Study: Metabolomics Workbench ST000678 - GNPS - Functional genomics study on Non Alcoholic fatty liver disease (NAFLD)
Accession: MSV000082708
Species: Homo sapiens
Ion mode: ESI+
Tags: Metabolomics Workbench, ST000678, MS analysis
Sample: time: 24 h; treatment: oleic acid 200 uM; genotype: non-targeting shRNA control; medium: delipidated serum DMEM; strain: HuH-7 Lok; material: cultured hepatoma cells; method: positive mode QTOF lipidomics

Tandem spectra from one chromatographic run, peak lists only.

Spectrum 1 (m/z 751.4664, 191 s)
strong (>30%): 751.4717
medium (5-30%): 691.5065 219.1729 442.2043
weak (<5%): 548.2309 163.1116 467.2505 465.2523 689.4931 466.2490 386.1365 516.2667 604.2990 622.3041 689.5261 407.2975 407.3221 631.4938 622.3321 405.2979 693.5490 407.2180

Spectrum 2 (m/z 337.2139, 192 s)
strong (>30%): 59.0623
medium (5-30%): 254.1425
weak (<5%): 279.0872 279.1072 250.2290 302.1471 236.1363 145.1011 254.0547

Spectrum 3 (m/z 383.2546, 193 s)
strong (>30%): 323.2259 383.2553
medium (5-30%): 301.1417
weak (<5%): 291.2672 324.2305 273.2533 366.3007 365.3430 365.3078 341.2353

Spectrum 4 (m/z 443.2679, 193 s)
strong (>30%): 323.2249 443.2664 309.2102
medium (5-30%): 383.2470
weak (<5%): 383.2926 341.2354 324.2264

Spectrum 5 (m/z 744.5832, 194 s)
strong (>30%): 744.5791
medium (5-30%): 727.5561
weak (<5%): 184.0712 603.5223 727.5341 709.5259 133.0880 503.2962 400.3459 684.5085 89.0568 603.5370

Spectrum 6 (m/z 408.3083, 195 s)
strong (>30%): 408.3094 250.1772 221.1740
medium (5-30%): 362.3036 266.1718 149.0223 391.2876 81.0183 206.1506 220.1677 178.1181 222.1799 164.1019 150.0867 249.1714
weak (<5%): 192.1342 248.1606 94.0260 294.1649 307.2509 136.0718 249.2034

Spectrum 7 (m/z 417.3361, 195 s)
strong (>30%): 399.3293 417.3365 381.3074
medium (5-30%): 353.3227 353.3097 161.1310 382.3303 400.3429 363.3080 340.2875 259.1590 241.1798 163.1450 251.1768 201.1798
weak (<5%): 157.0970 69.0709 243.2072 400.2481 334.1306 67.0576

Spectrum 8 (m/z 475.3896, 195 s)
strong (>30%): 475.3896
medium (5-30%): 59.0625 434.1981 440.3543 327.2849 363.1681 181.9524 229.1360 392.2208
weak (<5%): 59.0727 71.0622 363.1856 327.3057 213.0615

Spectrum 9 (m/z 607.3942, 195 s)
strong (>30%): 301.1412 607.3998 323.2260 329.2426

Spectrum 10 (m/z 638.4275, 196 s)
strong (>30%): 638.4313
medium (5-30%): 59.0633 582.2554
weak (<5%): 603.5317 339.2871 636.3947 581.2447 526.1969 621.3054 636.3822

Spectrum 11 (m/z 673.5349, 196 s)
strong (>30%): 329.2430 673.5362
medium (5-30%): 613.5095 367.2820 389.2659
weak (<5%): 638.4683

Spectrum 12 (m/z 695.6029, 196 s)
strong (>30%): 351.3048 580.5359
medium (5-30%): 695.6119 59.0619 635.5190 637.3228 329.2505 329.2313 580.5779 635.4946

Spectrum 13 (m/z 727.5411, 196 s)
strong (>30%): 667.5114
medium (5-30%): 443.2659 607.4958 727.5400 309.2122 323.2275
weak (<5%): 383.2479 668.5259 664.4465 301.1463

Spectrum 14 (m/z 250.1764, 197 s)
strong (>30%): 166.1243 124.0868 232.0876 215.1362 208.1653 204.1951
medium (5-30%): 232.1317 208.1886 125.0998 123.0764

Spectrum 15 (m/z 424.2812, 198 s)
strong (>30%): 323.2244 424.2819
medium (5-30%): 237.1473 383.2549 266.1475
weak (<5%): 364.2573 239.1497 383.2791 383.2373 407.3438 222.1231 341.2427 265.1441

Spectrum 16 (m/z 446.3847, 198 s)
strong (>30%): 446.3868 405.2321
medium (5-30%): 59.0619 340.3539
weak (<5%): 60.0665 429.2212 60.0568 429.3670 429.2520 429.2812 405.2982 384.3821 429.3221 95.0939 326.2318 60.0625 60.0811

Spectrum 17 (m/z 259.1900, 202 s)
strong (>30%): 158.0103 98.9764 242.1476
medium (5-30%): 59.0615 100.0379 129.0513
weak (<5%): 88.1119 217.1660 199.0370

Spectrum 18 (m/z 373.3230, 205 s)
strong (>30%): 356.1033 130.0613 131.0620 271.9425 129.0525 263.2359
medium (5-30%): 59.0588 103.0620 148.0771 315.3505 112.0487 111.0432 245.2276 147.0629 129.0600 193.1555

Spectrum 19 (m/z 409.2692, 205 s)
strong (>30%): 392.2865 149.0222 349.2426 150.0259
medium (5-30%): 136.0419 167.0357 280.1722 149.1347 168.0373 150.1371 350.2502 135.1157 391.3396 113.1308 109.1023 81.0711
weak (<5%): 121.1002 71.0864 274.2657 137.0447 137.1396 164.1509

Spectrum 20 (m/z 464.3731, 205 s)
strong (>30%): 464.3770 423.3221 74.0976
weak (<5%): 341.0196 429.2827 391.3033 446.3799 381.2078 207.0303 149.0247 391.2670 172.1194 223.0720 74.9491

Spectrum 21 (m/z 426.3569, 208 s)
strong (>30%): 409.3329 317.2846 391.3240 299.2697
medium (5-30%): 385.2320 219.2104 135.1162 121.1029 123.1113 205.1970 109.0999
weak (<5%): 88.1109 95.0860 243.2084 133.1072 325.2623 203.1727 301.1367 257.2221 81.0683 408.3214 145.1067

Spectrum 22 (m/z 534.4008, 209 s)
strong (>30%): 439.1298 474.2683 397.0503 59.0613 369.0202 144.1201 516.4374
medium (5-30%): 418.2448 143.1519 517.3353 516.1248 517.2204 517.2910 476.2806 439.1586 439.2533 397.0702 143.1196 397.0339 517.3568 427.0906

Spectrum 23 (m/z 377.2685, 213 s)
strong (>30%): 149.0228 256.9657 342.3040
medium (5-30%): 261.0440 360.3239 167.0351 342.3226 71.0887 279.1496 279.1575 217.0490 57.0744 322.9186 274.9749 235.0676
weak (<5%): 256.8808 98.9718 360.1809 286.2892 59.0670 360.3041 99.1159

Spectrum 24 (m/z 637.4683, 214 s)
strong (>30%): 637.4721 581.2465
medium (5-30%): 628.9664 502.8032
weak (<5%): 393.0928 525.1732 628.9427 525.1971 449.1458 577.3114 337.0164 133.0829 536.4062 359.3711 341.3457 337.0312 385.3653 517.3240 177.1177 221.1311 89.0616 635.2955

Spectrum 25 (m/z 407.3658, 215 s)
strong (>30%): 407.3626
medium (5-30%): 129.1026 264.1279 391.2918 301.1411 149.0223 201.1628
weak (<5%): 185.1308 189.1612 283.2298 129.0526 215.1733 87.0612 150.0216 231.2168 145.1030 390.2553 390.2951 147.1139 59.0641 271.2449 269.2310

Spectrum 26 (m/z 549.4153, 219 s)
strong (>30%): 549.4182
medium (5-30%): 540.9029 489.2530
weak (<5%): 133.0855 177.1107 89.0606 317.1056 532.2811 406.2491 221.1359 532.3950 503.3049 414.7672 341.3416 385.3701 547.3380 204.9810 265.1675 377.1228 309.1886 532.3087 541.3988

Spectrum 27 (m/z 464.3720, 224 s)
strong (>30%): 464.3658 423.3213 447.2883
medium (5-30%): 74.0971
weak (<5%): 429.0911 447.3870 181.0237 341.0300 447.0995 88.1132 343.0111

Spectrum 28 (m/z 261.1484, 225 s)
strong (>30%): 98.9752 159.9975
medium (5-30%): 160.0369 159.0341 158.9905 99.9776

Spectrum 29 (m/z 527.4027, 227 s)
strong (>30%): 518.8990
medium (5-30%): 486.3478 133.0855 467.1950 467.3347 518.8786 88.1135 355.7909 177.1097
weak (<5%): 73.0271

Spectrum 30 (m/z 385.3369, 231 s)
strong (>30%): 367.3337
medium (5-30%): 293.2791 159.1187 59.0616 227.1745 303.1409
weak (<5%): 280.9756 293.2976 213.1711 161.1290 324.9252 245.1911 145.1010 88.1126 303.1559 255.2067 368.3936 199.1529 259.2089 193.1964 324.9589 231.1791

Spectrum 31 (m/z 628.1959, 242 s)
strong (>30%): 371.1010 628.1927 355.0710 445.1214
medium (5-30%): 223.0631 266.9984 341.0170 281.0537 429.0901 593.1528 207.0317 238.1538 611.1745 297.0844
weak (<5%): 241.0756 389.1090 568.3755 73.0464 577.1546

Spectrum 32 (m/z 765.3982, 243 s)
strong (>30%): 748.3748 765.4034
medium (5-30%): 542.2094 378.1828
weak (<5%): 747.5463 322.1210 486.1345 294.0876 413.2628 375.3156 580.5443 184.0669

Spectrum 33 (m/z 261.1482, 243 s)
strong (>30%): 149.0199 98.9741 99.9753
medium (5-30%): 158.9981 140.0100 243.0963 201.0679 159.0336 201.0539

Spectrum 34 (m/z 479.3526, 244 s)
strong (>30%): 88.1127
medium (5-30%): 89.1158
weak (<5%): 413.2679

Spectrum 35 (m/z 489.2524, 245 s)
strong (>30%): 489.2555 317.1057
medium (5-30%): 204.9822 160.9899 273.1147 335.1195 377.1282
weak (<5%): 99.0913 169.0901 246.9910 264.9933 377.1434 295.1910 487.7192 426.8980 98.9742 291.1467

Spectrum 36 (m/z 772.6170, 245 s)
strong (>30%): 772.6117
medium (5-30%): 754.5489 755.5975 184.0730
weak (<5%): 754.4863 133.0865 177.1119 713.4570 89.0626 711.5488 413.2729 382.3618 341.3488

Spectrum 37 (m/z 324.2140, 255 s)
strong (>30%): 324.2172 149.0229 279.1563
medium (5-30%): 205.0825 223.1053
weak (<5%): 282.1565 279.1008 282.1888 307.2031 307.2563 282.1769

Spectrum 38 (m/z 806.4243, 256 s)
strong (>30%): 806.4278
medium (5-30%): 415.2720 414.2631 416.2750 413.2669 665.5302 748.3854 414.2823 771.4834 771.5337
weak (<5%): 789.4055 748.4241 184.0749 788.5175 647.4960 788.5333 748.5547 663.4376 415.3052 775.5143 416.3249 665.5034

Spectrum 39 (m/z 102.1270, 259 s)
strong (>30%): 102.1282 60.0471
medium (5-30%): 60.0826
weak (<5%): 84.0849 58.0664 74.0970 57.0731

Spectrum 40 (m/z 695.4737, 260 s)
strong (>30%): 695.4724 219.1736 580.5376
weak (<5%): 678.4617 622.4121 677.5705 639.3075 413.2549 163.1099 416.2859 184.0739 678.5224 566.3161 579.5499 566.3312 622.3846

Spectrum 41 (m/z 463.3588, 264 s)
strong (>30%): 463.3647
medium (5-30%): 342.0197 381.2874 59.0629 445.3508
weak (<5%): 446.1203 73.0789 301.1503 445.4036 430.0927 427.2756 403.2758 355.0664 326.0313 278.1131 71.0623 402.8721 225.1389 342.9783 341.0233 314.9531 278.1321

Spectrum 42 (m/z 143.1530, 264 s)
strong (>30%): 143.1536
medium (5-30%): 101.1085 59.0628 84.0827
weak (<5%): 102.0928 60.0464

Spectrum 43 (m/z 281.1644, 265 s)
strong (>30%): 151.0270 150.0255 149.0224
medium (5-30%): 281.1659 207.0914 206.0911
weak (<5%): 121.0267 122.0316 123.0316

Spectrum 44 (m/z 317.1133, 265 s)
strong (>30%): 317.1168
medium (5-30%): 256.9629 258.2474 98.9754
weak (<5%): 89.1195 88.1111

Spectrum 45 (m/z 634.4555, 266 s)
strong (>30%): 634.4592
medium (5-30%): 617.4401
weak (<5%): 491.2749 279.1680 617.4039 247.2122 184.0663 133.0834 273.2281 581.4546

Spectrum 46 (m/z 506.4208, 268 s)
strong (>30%): 506.4179 88.1130
medium (5-30%): 489.3174 489.2757 377.1855 471.2156
weak (<5%): 360.3251 433.2545 116.1448 471.3535 433.2771 471.2960 471.3888 465.3742 149.0227 297.2849 59.0629 301.1527 211.1184

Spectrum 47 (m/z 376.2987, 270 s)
strong (>30%): 376.2934 359.3145 341.3020
medium (5-30%): 267.2670 359.3492 88.1095 123.1166
weak (<5%): 359.2903 274.9603 256.9591 341.2643 256.9708 293.1197

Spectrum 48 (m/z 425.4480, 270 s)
strong (>30%): 88.1131 425.4445
medium (5-30%): 408.3343 88.0778 407.3563 407.2381
weak (<5%): 305.2217 102.1262 147.1124

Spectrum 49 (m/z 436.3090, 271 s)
strong (>30%): 436.3104 391.2843 376.2897 149.0221 419.3125
medium (5-30%): 167.0339 279.1591 377.1212 374.2785 261.0376
weak (<5%): 113.1392 395.1093 127.1493 98.9731 57.0750 275.1605 261.1519 113.1312 88.1183

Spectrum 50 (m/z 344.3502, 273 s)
strong (>30%): 327.0787 344.3504
medium (5-30%): 327.0108 303.1483 251.0028 98.9835 174.9926
weak (<5%): 251.0459 215.0232 327.1929 233.0364 327.2108 152.0590 302.1444 88.1131 153.0677

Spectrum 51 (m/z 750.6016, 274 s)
strong (>30%): 184.0719 413.2656
medium (5-30%): 609.5425 185.0769

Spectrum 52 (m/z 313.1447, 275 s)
strong (>30%): 149.0218 91.0551 313.1472
medium (5-30%): 205.0841 205.0955 296.1860
weak (<5%): 121.0229 263.2423

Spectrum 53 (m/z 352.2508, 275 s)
strong (>30%): 74.0974 352.2513
medium (5-30%): 270.2812
weak (<5%): 155.1246 59.0659 198.1267 279.0900 155.0737 225.1227

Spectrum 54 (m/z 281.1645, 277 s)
strong (>30%): 151.0276 150.0257 149.0218
medium (5-30%): 281.1664 207.0916 206.0904 123.0326
weak (<5%): 121.0296 122.0298 239.1391

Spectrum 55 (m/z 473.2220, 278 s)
strong (>30%): 417.1605 473.2234
medium (5-30%): 361.1927 361.0977 147.0197
weak (<5%): 417.2558 165.0301 305.0331 305.1329 229.0031 147.1163 210.9930

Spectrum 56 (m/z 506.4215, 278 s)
strong (>30%): 506.4242 88.1129
medium (5-30%): 433.1429 377.1920 377.1031 489.2216 489.3055 321.0255 489.4195
weak (<5%): 116.1483 489.3261 489.3362 433.2438 433.2604 377.0862 227.2034 465.3749 59.0632

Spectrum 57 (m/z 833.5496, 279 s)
strong (>30%): 833.5497
medium (5-30%): 592.2719 648.3298 219.1785
weak (<5%): 486.2294 773.5657 816.5334 704.4006 414.2604 704.3680 798.5391 442.3276 815.5330 770.5165 414.2881 546.2755 531.4176 816.5019 760.4592 380.1956 413.2588 773.4106

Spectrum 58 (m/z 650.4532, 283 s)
strong (>30%): 650.4562
medium (5-30%): 633.4247 184.0757
weak (<5%): 615.4079 587.3826 462.3389 621.3260 505.3223 437.2583 185.0733 615.4359 411.2223 372.3168 355.1115 605.3995 179.1760 489.3065

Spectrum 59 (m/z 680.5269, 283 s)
strong (>30%): 621.3124 59.0629
medium (5-30%): 509.1837 565.2481 678.1998 60.0650 680.5250 622.3142 184.0728
weak (<5%): 453.1255 335.1766 279.1163

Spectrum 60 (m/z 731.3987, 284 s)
strong (>30%): 731.3997 111.0917
medium (5-30%): 184.0727
weak (<5%): 572.4700 111.0556 713.4974 590.5007 621.3102 643.2841 185.0827

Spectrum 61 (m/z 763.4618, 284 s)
strong (>30%): 143.1533 763.4531
medium (5-30%): 703.2946 143.1165 311.2575 643.2844 184.0711 746.5111 338.2822 337.2732
weak (<5%): 312.2562 703.3235 621.3181 745.5651 746.4773 722.2587 746.5622

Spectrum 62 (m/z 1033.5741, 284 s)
strong (>30%): 1033.5710 643.2931 413.2667

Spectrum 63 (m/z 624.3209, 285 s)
strong (>30%): 624.3226
medium (5-30%): 512.1949 568.2589 511.1873
weak (<5%): 567.2603 456.1308 510.1911 455.1289 281.1175 336.1802 337.1835 223.0535 335.1791 272.2057 280.1130 338.1935 224.0540 568.2995 273.2181 279.1133 216.1467 225.0537
